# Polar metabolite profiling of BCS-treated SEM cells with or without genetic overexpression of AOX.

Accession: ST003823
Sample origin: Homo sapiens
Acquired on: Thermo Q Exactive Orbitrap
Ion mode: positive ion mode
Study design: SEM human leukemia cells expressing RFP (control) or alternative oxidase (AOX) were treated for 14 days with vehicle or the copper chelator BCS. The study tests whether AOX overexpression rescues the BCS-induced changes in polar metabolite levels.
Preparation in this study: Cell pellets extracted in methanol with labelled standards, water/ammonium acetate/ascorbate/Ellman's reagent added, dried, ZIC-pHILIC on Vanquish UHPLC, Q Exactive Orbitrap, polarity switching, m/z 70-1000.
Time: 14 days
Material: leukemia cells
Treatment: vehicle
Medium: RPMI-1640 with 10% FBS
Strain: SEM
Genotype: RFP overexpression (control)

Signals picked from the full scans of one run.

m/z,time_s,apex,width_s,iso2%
213.098,224,2.6e5,110,-
242.283,224,6.2e4,31,-
193.001,224,5.4e4,34,-
253.154,224,4.8e4,79,-
328.108,225,6.0e4,118,-
186.148,225,4.7e4,25,-
270.060,227,2.9e5,32,-
226.074,228,1.2e5,19,-
272.112,228,8.8e4,25,-
684.194,228,5.5e4,101,-
201.159,228,5.5e4,15,-
384.292,228,5.2e4,81,-
158.081,228,4.5e4,29,-
448.229,228,4.4e4,9,-
204.086,230,5.2e4,22,-
211.096,230,5.1e4,43,-
482.402,230,5.0e4,92,-
177.112,230,4.2e4,13,-
157.071,231,8.5e4,13,-
245.193,231,5.5e4,16,-
487.003,233,2.4e5,43,-
474.007,233,2.4e5,63,-
213.086,233,2.1e5,54,-
428.948,233,2.1e5,50,19
143.081,233,1.4e5,19,-
181.016,233,1.2e5,21,-
446.224,233,1.0e5,9,-
481.939,233,7.3e4,56,-
394.350,233,5.2e4,73,-
509.921,233,4.4e4,18,-
155.044,234,1.2e5,19,-
331.145,234,1.2e5,21,-
281.173,234,5.2e4,19,-
141.091,234,4.5e4,41,-
233.174,234,4.2e4,26,-
311.184,234,4.1e4,34,-
81.044,236,5.5e4,205,-
251.199,236,4.7e4,25,-
201.123,236,4.3e4,13,-
209.101,237,1.6e5,53,-
111.493,237,1.3e5,78,-
197.128,237,9.3e4,31,-
115.050,237,8.7e4,16,-
215.066,237,8.3e4,37,-
140.106,237,6.8e4,19,-
191.067,237,6.1e4,29,-
151.086,237,5.7e4,60,-
155.070,237,4.3e4,16,-
446.008,238,4.8e5,59,-
175.082,238,4.5e5,13,-
150.112,238,4.5e5,10,-
446.001,238,2.7e5,31,-
230.065,238,2.3e5,13,-
445.934,238,2.2e5,73,-
396.959,238,1.0e5,53,-
103.050,238,1.0e5,16,-
445.731,238,8.7e4,13,-
231.097,238,7.7e4,41,-
438.376,238,6.5e4,141,-
290.961,238,4.4e4,9,-
232.081,241,5.9e5,13,-
449.966,241,4.9e5,60,-
115.075,241,5.9e4,73,-
136.075,243,4.9e4,47,-
144.174,243,4.8e4,15,-
207.158,243,4.6e4,32,-
157.097,244,1.3e5,29,-
173.055,244,5.2e4,13,-
445.721,246,1.1e5,19,-
450.971,246,8.3e4,47,-
377.164,246,7.5e4,123,-
235.168,246,4.6e4,23,-
154.049,246,4.2e4,31,-
509.921,247,7.7e4,13,-
90.546,247,5.2e4,35,-
326.252,247,4.7e4,37,-
368.262,247,4.4e4,16,-
240.151,247,4.4e4,37,-
162.112,247,4.3e4,13,-
248.169,247,4.2e4,31,-
412.934,249,1.6e5,66,-
446.229,249,8.8e4,40,-
413.778,249,5.8e4,25,-
283.189,249,5.3e4,31,-
162.075,249,4.5e4,53,-
432.276,249,4.3e4,22,-
218.081,249,4.2e4,13,-
354.246,249,4.1e4,12,-
161.066,250,5.5e4,10,-
308.278,250,4.5e4,16,-
343.111,252,5.5e5,38,-
74.060,252,2.2e5,26,-
475.010,252,5.2e4,47,-
502.003,252,5.0e4,10,-
210.112,252,4.8e4,29,-
200.091,252,4.3e4,40,-
114.091,253,6.1e5,23,-
449.979,253,1.4e5,45,-
339.342,253,1.0e5,73,-
114.055,253,9.4e4,18,-
459.991,253,6.4e4,40,-
174.076,253,5.6e4,40,-
228.122,253,4.5e4,78,-
159.112,253,4.3e4,28,-
130.049,255,2.6e5,19,-
388.251,255,5.6e4,118,-
291.252,255,5.3e4,10,-
258.144,255,5.3e4,22,-
272.184,255,4.9e4,29,-
239.065,256,1.4e5,7,-
290.170,256,5.3e4,38,-
327.076,256,4.7e4,35,-
285.205,256,4.6e4,41,-
338.340,257,3.7e5,110,-
841.939,257,3.7e5,62,24
335.104,257,2.3e5,23,-
158.190,257,2.1e5,23,-
446.222,257,9.7e4,12,-
295.209,257,7.9e4,29,-
90.108,257,5.7e4,10,-
394.350,257,5.5e4,7,-
180.101,257,4.6e4,53,-
252.122,257,4.4e4,12,-
258.073,257,4.2e4,28,-
189.122,257,4.2e4,25,-
365.205,257,4.1e4,13,-
155.081,259,1.5e5,18,-
175.089,259,6.7e4,166,-
337.001,259,4.5e4,9,-
335.005,260,1.3e5,12,-
290.122,260,7.4e4,23,-
165.113,260,4.4e4,35,-
155.070,260,4.2e4,10,-
355.004,262,1.2e5,10,-
230.065,262,1.2e5,9,-
352.988,262,6.1e4,9,-
144.101,262,5.3e4,19,-
293.174,262,4.3e4,38,-
245.193,262,4.0e4,9,-
137.058,263,4.6e5,15,-
143.081,263,3.4e5,22,-
491.981,263,3.3e5,124,-
136.056,263,1.2e5,9,-
450.972,263,7.0e4,20,-
246.113,263,5.9e4,40,-
398.974,265,2.0e5,64,-
289.090,265,1.8e5,7,-
127.039,265,1.7e5,6,-
515.409,265,5.1e4,16,-
283.174,265,4.7e4,29,-
871.934,265,4.4e4,40,-
414.027,266,2.2e5,23,-
445.924,266,9.3e4,15,-
119.035,266,8.7e4,15,-
90.547,266,7.0e4,31,-
280.161,266,5.4e4,102,-
382.980,266,4.6e4,37,-
418.946,266,4.2e4,13,-
869.935,268,1.3e5,85,-
184.096,268,8.8e4,38,-
90.108,268,7.3e4,10,-
130.122,268,4.6e4,48,-
140.107,269,1.2e5,7,-
168.065,269,5.2e4,28,-
354.118,271,1.1e5,48,-
141.113,271,8.4e4,20,-
169.085,271,6.7e4,22,-
293.195,271,5.7e4,171,-
422.975,271,5.0e4,19,-
272.185,271,4.8e4,22,-
576.001,271,4.5e4,21,-
153.065,271,4.3e4,13,-
112.039,272,2.9e5,13,-
247.114,272,1.2e5,16,-
187.107,272,1.0e5,45,-
214.154,272,7.5e4,13,-
167.033,272,6.3e4,13,-
222.121,272,6.3e4,34,-
115.050,272,5.0e4,34,-
611.178,272,4.4e4,16,-
173.091,274,6.2e4,29,-
146.117,274,5.6e4,42,-
188.128,274,4.7e4,41,-
354.334,274,4.5e4,47,-
326.251,274,4.4e4,31,-
90.107,275,6.2e4,15,-
189.195,275,5.0e4,38,-
283.077,275,4.4e4,12,-
115.086,277,8.2e4,12,-
279.092,277,5.6e4,132,-
178.072,277,5.3e4,22,-
98.984,277,4.7e4,16,-
148.060,278,5.7e5,13,-
760.951,278,5.2e4,12,-
90.054,278,5.1e4,73,-
245.193,278,4.9e4,9,-
151.111,278,4.9e4,15,-
160.096,278,4.8e4,81,-
354.012,278,4.2e4,16,-
309.125,278,4.1e4,25,-
